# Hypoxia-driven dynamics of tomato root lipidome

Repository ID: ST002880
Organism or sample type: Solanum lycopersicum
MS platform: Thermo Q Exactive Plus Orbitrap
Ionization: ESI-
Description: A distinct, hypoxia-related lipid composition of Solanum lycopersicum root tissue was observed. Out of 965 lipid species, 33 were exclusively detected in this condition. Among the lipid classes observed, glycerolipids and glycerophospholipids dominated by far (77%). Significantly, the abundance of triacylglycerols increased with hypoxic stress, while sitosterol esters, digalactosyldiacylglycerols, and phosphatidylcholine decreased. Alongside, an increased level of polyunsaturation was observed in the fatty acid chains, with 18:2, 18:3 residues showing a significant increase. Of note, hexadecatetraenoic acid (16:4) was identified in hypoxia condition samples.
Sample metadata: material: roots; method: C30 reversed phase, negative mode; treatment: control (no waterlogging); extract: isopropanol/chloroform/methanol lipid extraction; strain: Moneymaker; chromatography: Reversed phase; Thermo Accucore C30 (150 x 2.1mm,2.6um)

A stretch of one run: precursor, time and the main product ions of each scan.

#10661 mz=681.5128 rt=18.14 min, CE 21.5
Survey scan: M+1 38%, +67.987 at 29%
86.0444 43
90.9290 42
279.2337 100
524.2496 49
656.4717 49
661.7163 60

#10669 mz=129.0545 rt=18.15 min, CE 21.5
85.0279 100
99.9244 67
101.0228 61
129.0544 32

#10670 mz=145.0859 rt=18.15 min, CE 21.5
53.8919 1
53.9714 1
79.9102 1
83.0486 5
93.0637 1
99.0801 2
99.9244 5
100.9322 57
101.0593 6
101.9323 7
115.9194 100
116.9194 11
116.9272 3
145.0855 3

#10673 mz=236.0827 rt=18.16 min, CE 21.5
91.9300 25
103.9188 22
107.9254 10
112.9844 11
117.9831 8
143.1010 8
162.8933 10
174.0089 33
176.0244 69
178.0397 100
203.9401 12
204.9396 12
236.0838 15

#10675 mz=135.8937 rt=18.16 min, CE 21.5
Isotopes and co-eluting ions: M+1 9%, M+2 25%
59.5282 3
64.4310 3
80.0862 3
82.3914 3
97.2675 10
102.2303 4
135.8936 100

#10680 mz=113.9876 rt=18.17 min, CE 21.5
68.9943 100
69.9976 89
97.9299 31
113.9876 18

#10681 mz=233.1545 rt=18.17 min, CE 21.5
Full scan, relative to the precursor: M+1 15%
88.9674 1
97.0640 1
138.9753 1
157.8815 1
159.0654 2
188.9411 1
219.9995 1
233.1541 100

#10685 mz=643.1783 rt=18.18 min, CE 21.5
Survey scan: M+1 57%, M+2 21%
70.2532 32
95.3833 3
100.9319 19
102.3823 3
105.1702 3
115.9195 54
158.9743 100
161.4474 4

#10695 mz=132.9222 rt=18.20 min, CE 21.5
100.9322 8
115.9194 100
116.9196 5
132.9222 18

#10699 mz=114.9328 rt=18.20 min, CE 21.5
57.9660 1
68.9943 19
70.9043 1
71.0486 2
97.9301 10
98.0237 2
99.9244 70
114.9328 100

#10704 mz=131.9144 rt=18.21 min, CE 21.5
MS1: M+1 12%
99.9241 5
100.9320 6
115.9194 100

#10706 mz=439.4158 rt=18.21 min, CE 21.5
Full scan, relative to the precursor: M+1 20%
215.1882 2
260.3222 3
288.8913 2
346.3373 2
439.4157 100

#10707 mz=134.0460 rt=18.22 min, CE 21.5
53.0191 3
66.9032 3
70.9065 3
101.9324 6
107.0348 5
116.9194 100
117.9176 17
134.0460 41

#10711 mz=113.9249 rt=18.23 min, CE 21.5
68.9943 58
69.9976 51
79.8840 1
97.9299 12
113.9249 100

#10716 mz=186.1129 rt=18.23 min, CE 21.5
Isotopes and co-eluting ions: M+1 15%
125.0959 63
139.8886 2
141.9036 3
142.8969 10
158.8919 22
169.0862 3
186.1127 100

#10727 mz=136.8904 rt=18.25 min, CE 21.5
93.0330 12
136.8906 100

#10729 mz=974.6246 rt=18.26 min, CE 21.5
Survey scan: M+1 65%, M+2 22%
99.9245 1
100.9321 15
115.9193 39
116.9270 1
158.9745 100

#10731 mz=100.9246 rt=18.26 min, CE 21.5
57.0330 2
100.9246 100

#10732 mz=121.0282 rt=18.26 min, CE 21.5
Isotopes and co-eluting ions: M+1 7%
69.0410 3
94.0281 6
121.0282 100

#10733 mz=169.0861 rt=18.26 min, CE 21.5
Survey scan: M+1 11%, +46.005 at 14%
56.0595 4
71.0486 9
83.0486 5
97.0645 7
125.0594 10
125.0959 100
141.0908 6
169.0861 49

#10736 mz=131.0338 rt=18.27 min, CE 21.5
69.0328 6
85.0642 21
87.0438 58
99.9243 38
113.9250 100
131.0336 19

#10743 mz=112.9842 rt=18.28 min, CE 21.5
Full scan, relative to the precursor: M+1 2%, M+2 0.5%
59.0488 2
68.9942 100
112.9842 10

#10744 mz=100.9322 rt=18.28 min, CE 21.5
99.9244 34
100.8966 1
100.9246 35
100.9321 100
100.9641 1

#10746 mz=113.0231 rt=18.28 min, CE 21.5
59.0487 1
68.9942 100

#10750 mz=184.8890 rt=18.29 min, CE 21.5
97.0645 9
140.8989 64
141.0910 71
156.8937 100
184.8890 25

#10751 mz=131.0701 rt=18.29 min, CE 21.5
58.0141 6
82.9204 8
85.0646 14
87.0436 64
99.9244 39
111.8944 7
113.0228 9
113.9250 100
131.0700 49

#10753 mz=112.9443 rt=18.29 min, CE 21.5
59.0487 1
68.9942 100

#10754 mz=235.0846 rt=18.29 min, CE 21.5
68.9589 58
68.9632 100
90.9321 21
102.9321 9
103.9185 9
128.9846 7
133.9901 6
145.0154 32
146.9587 14
160.8918 8
173.0110 7
178.0400 12
202.9393 13
203.9405 6

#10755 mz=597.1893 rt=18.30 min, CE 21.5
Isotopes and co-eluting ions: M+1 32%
53.0328 4
68.9198 4
70.9814 11
70.9854 13
100.9320 14
112.9843 13
115.9193 36
158.9746 100
435.9111 5
537.8630 5

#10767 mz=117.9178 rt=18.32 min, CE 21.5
65.9897 1
99.9243 100
100.9244 18
101.9225 4
103.0001 1
117.9178 36

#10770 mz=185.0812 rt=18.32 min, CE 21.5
85.0708 5
123.0806 12
125.0961 28
140.8987 70
141.0909 76
156.8937 100
167.0706 6
185.0812 60

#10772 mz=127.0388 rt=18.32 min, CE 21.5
64.9695 35
83.0488 100
127.0388 58

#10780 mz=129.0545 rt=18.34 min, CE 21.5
74.0467 21
85.0280 100
99.9243 48
101.0230 41
129.0544 49

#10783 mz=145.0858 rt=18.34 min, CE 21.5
83.0487 7
99.0801 3
99.9243 4
100.9322 51
101.0593 7
101.9324 6
115.9194 100
116.9194 9
116.9272 4
132.9217 1
145.0860 4

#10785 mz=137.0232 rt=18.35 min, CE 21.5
70.9972 43
71.0014 22
93.0332 67
93.0444 12
137.0231 100

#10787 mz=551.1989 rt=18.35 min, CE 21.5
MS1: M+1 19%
68.9941 12
112.9842 100
118.8847 3
118.8933 3

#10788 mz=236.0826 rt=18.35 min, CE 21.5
70.9617 28
70.9661 41
72.0835 11
91.9298 33
103.9186 32
174.0090 30
176.0241 100
178.0400 95
186.1554 12
203.9387 16
204.9419 19
236.0834 26

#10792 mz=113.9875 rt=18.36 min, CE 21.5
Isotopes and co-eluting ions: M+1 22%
57.0329 2
59.0488 4
68.9943 100
69.9976 80
70.0282 2
97.9298 14
113.9877 19

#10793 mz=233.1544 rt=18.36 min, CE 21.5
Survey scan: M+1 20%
83.0487 2
107.8586 1
145.9217 1
158.8187 1
159.0650 1
170.7920 1
188.9413 2
200.9393 2
201.9402 2
233.1542 100

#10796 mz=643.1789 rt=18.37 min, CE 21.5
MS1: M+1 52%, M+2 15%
62.9619 3
63.9430 2
70.8954 3
97.0698 2
100.9322 21
115.9194 46
116.9276 3
158.9744 100
398.1208 3
539.2605 3

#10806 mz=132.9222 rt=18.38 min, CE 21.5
100.9322 7
115.9193 100
116.9198 5
132.9222 21

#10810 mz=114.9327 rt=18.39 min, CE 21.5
51.0229 2
68.9943 27
97.9299 11
99.9243 67
114.9327 100

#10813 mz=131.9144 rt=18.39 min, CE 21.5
63.7027 1
73.4993 1
79.4643 1
97.2633 2
97.2696 3
99.9244 6
100.9320 6
115.9194 100

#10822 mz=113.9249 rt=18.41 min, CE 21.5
57.0331 1
59.0485 3
68.9942 69
69.9976 58
97.9298 13
113.9249 100

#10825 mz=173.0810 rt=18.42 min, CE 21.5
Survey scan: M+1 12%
59.0122 6
99.9243 10
100.9322 4
111.0801 64
115.9193 9
116.9270 14
129.0542 3
129.0909 5
129.8782 13
173.0810 100

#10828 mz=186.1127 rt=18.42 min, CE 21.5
118.1025 2
125.0959 71
127.8880 4
136.9219 2
139.8878 5
141.9042 3
142.8972 12
158.8921 26
186.1127 100

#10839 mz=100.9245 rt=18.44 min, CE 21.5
70.7464 5
100.9246 100

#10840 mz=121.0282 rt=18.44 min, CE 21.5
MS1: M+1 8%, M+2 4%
68.8930 3
94.0284 5
118.0918 2
121.0282 100

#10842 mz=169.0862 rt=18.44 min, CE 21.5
71.0487 10
81.0327 4
83.0493 4
87.0189 4
109.1171 4
123.0800 7
125.0595 8
125.0959 100
138.9390 4
169.0862 41

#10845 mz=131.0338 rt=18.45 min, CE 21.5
69.0632 4
71.0133 4
85.0644 19
87.0438 44
98.9380 6
99.9243 29
113.9249 100
131.0338 15

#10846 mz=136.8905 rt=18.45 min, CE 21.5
53.0490 3
71.0521 15
87.0652 3
93.0331 19
93.0440 3
136.8906 100

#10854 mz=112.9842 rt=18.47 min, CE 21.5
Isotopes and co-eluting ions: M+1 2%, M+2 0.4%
68.9942 100
112.9842 10

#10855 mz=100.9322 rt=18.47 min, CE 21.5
99.9244 28
100.9021 1
100.9246 27
100.9322 100
100.9665 1

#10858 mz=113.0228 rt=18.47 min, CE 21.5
59.0488 1
68.9942 100

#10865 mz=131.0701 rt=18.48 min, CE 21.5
85.0642 16
87.0436 49
99.9243 39
111.8734 6
113.0229 9
113.9250 100
131.0700 30

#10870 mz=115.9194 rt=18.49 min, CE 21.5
70.3991 2
97.9297 1
99.9244 11
115.9194 100

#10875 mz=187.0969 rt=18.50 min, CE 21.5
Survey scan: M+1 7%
59.0124 2
99.9244 3
100.9321 2
116.9271 1
125.0595 2
125.0959 51
126.0991 2
142.8971 12
143.0700 2
143.8976 13
158.8919 16
159.8929 19
169.0860 2
187.0968 100

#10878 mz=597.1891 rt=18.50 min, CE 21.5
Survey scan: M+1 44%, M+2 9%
98.0487 3
100.9322 17
112.9841 17
115.9194 46
116.9271 3
158.9745 100
315.2691 3

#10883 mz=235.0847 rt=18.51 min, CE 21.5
90.9321 52
103.9187 38
106.9270 28
124.8473 18
128.9845 25
145.0158 100
146.9589 53
159.8829 22
173.0103 38
178.0400 19
202.9389 84
203.9414 27

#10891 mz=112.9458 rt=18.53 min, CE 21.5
59.0488 1
68.9942 100

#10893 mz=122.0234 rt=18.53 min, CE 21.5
62.6757 5
64.3764 4
70.5875 37
82.4069 5
92.6582 5
94.0283 43
100.7598 5
122.0234 100

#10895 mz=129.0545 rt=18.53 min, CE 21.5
74.0909 25
80.0181 21
83.9554 22
83.9947 21
85.0282 100
99.9245 93
101.0233 60
129.0544 51

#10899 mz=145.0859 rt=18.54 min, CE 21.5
83.0487 4
99.0800 1
99.9246 5
100.9322 60
101.0593 4
101.9321 5
115.9194 100
116.9194 11
116.9272 4
145.0856 3

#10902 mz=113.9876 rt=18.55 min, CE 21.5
57.0330 4
58.0757 2
59.0486 3
68.9942 100
69.9976 95
97.9298 19
101.1355 2
113.9876 16

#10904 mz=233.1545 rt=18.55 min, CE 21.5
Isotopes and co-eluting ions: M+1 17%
53.0327 1
70.9475 2
70.9517 2
83.0486 1
97.0649 1
111.1162 1
127.9580 1
158.8932 1
159.0650 2
188.9417 2
198.0673 1
200.9399 1
201.9414 1
233.1541 100

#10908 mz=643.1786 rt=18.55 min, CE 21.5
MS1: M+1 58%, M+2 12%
97.9180 3
100.9321 23
115.9194 56
148.9217 3
152.8982 3
158.9744 100
305.1086 4
306.0245 3

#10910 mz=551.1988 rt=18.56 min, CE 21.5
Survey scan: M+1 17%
53.1827 2
56.1859 2
61.5672 2
61.9383 2
66.6531 2
68.9943 9
69.5464 18
69.5507 8
97.2675 2
112.9842 100
148.4568 2
167.4691 2

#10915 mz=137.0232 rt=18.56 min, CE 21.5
93.0331 57
93.0445 13
108.0205 18
137.0231 100

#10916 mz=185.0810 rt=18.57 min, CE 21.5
53.0700 5
112.0374 5
123.0796 6
125.0959 19
139.8890 8
140.8988 60
141.0909 76
156.8938 100
185.0810 47

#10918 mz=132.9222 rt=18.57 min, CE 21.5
100.9322 8
115.9194 100
116.9196 6
116.9271 1
132.9222 21

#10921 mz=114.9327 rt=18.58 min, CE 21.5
68.9943 31
71.0125 2
71.0485 3
97.9300 12
99.9243 69
114.9327 100

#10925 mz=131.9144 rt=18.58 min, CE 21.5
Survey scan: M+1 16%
99.0834 1
99.9245 8
100.9321 6
115.9194 100

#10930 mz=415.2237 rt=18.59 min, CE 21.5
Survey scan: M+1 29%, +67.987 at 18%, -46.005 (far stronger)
71.0478 63
71.0520 100
96.9869 32
194.9827 32

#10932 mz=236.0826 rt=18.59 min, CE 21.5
91.9298 21
103.9188 25
112.9846 15
147.8297 11
171.1007 9
174.0093 21
176.0245 85
178.0399 100
203.9408 17
204.9394 21
236.0833 20

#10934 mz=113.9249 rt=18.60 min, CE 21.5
57.0331 2
59.0486 3
68.9943 87
69.9976 76
70.0284 2
71.0613 1
97.9299 11
113.9249 100

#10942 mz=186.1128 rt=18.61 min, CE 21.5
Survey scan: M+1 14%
70.9842 10
125.0958 66
139.8877 3
141.9038 5
142.0938 2
142.8969 12
158.8920 17
178.0946 2
186.1127 100

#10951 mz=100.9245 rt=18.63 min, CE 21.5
65.0521 1
100.9246 100

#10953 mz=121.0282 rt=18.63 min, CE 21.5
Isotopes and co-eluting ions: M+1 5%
51.9860 2
94.0284 6
121.0282 100

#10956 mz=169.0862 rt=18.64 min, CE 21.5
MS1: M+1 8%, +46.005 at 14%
71.0489 8
97.0642 7
125.0597 8
125.0959 100
169.0860 38

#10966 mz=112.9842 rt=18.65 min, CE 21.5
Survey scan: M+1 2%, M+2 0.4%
59.0488 1
68.9943 100
112.9843 10

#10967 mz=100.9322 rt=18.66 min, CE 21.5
99.9244 34
100.9017 1
100.9246 32
100.9322 100
100.9667 1
101.0228 1

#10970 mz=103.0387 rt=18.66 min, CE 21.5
57.0331 100
59.0487 25
59.0778 8
100.9247 16
103.0387 57

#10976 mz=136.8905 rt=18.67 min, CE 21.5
93.0333 18
108.0205 3
136.8905 100

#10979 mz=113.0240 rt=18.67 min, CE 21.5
57.0331 1
59.0488 2
68.9942 100

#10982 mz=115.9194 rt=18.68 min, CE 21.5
99.9243 13
100.9247 1
115.9194 100

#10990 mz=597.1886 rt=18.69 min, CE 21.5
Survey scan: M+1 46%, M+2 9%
68.9940 2
100.9322 16
112.9842 12
115.9193 44
158.9744 100
382.7621 3
407.2028 3

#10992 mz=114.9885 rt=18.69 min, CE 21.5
68.9942 30
97.9298 16
99.9243 100
114.9883 3

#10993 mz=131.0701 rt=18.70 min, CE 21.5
85.0642 20
87.0436 71
90.0403 9
99.9243 43
113.9249 100
131.0701 42

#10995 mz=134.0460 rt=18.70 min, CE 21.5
55.9634 3
99.9241 4
101.9326 6
116.9194 100
117.9174 17
134.0460 57

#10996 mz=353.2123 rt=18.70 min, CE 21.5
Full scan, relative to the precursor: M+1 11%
106.9329 4
151.0869 3
158.1692 3
216.2367 3
224.9243 3
343.9727 3
353.2117 100

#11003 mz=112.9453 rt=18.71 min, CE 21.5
59.0487 1
68.9942 100
